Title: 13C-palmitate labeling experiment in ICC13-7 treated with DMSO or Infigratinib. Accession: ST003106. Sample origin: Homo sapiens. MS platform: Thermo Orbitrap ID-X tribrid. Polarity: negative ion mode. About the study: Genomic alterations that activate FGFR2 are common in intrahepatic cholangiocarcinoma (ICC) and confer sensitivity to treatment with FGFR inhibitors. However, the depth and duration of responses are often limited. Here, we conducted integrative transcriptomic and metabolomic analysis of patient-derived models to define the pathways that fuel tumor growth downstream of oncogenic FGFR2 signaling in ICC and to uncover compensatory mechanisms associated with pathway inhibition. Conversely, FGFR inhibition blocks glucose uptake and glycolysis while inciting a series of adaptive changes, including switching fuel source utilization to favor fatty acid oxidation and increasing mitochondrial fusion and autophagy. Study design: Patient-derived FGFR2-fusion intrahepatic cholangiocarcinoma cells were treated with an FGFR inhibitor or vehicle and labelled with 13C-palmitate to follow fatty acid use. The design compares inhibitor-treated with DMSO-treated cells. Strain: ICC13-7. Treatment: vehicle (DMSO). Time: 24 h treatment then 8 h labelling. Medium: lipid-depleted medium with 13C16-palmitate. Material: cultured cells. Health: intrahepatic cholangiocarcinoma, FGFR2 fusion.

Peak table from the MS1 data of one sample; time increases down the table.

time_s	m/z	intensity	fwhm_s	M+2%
375	136.892	1.5e5	22	-
375	142.036	1.4e5	19	-
375	194.906	1.1e5	19	-
375	141.924	1.1e5	16	-
376	76.970	1.4e6	9	-
376	495.167	1.8e5	49	-
376	231.044	1.8e5	58	-
379	103.040	4.1e5	19	-
379	117.929	2.0e5	7	-
379	459.146	1.3e5	47	-
379	132.013	1.4e6	5	4
379	175.043	7.3e5	5	-
379	122.976	1.6e5	7	-
381	76.970	1.7e6	9	-
381	143.057	7.8e5	7	-
381	194.049	5.3e5	7	-
381	136.020	2.2e5	5	-
381	130.931	1.0e5	17	-
382	140.986	1.2e5	8	-
383	212.075	1.1e6	59	-
383	243.081	9.0e5	10	-
383	193.054	3.4e5	32	-
383	184.020	1.7e5	17	-
384	132.013	1.4e6	5	5
384	115.040	2.0e5	19	-
384	136.020	1.6e5	21	-
384	181.051	1.1e5	12	-
386	178.051	1.4e6	12	13
386	130.051	5.6e5	7	-
386	140.986	4.9e5	13	-
386	143.057	4.6e5	10	-
386	117.056	2.8e5	7	-
386	114.936	2.0e5	24	-
386	196.073	1.6e5	7	-
386	117.929	1.6e5	12	-
386	122.976	1.5e5	9	-
386	153.023	1.0e5	6	-
386	152.002	4.6e5	12	-
386	134.895	4.0e5	12	-
386	160.062	1.4e5	17	-
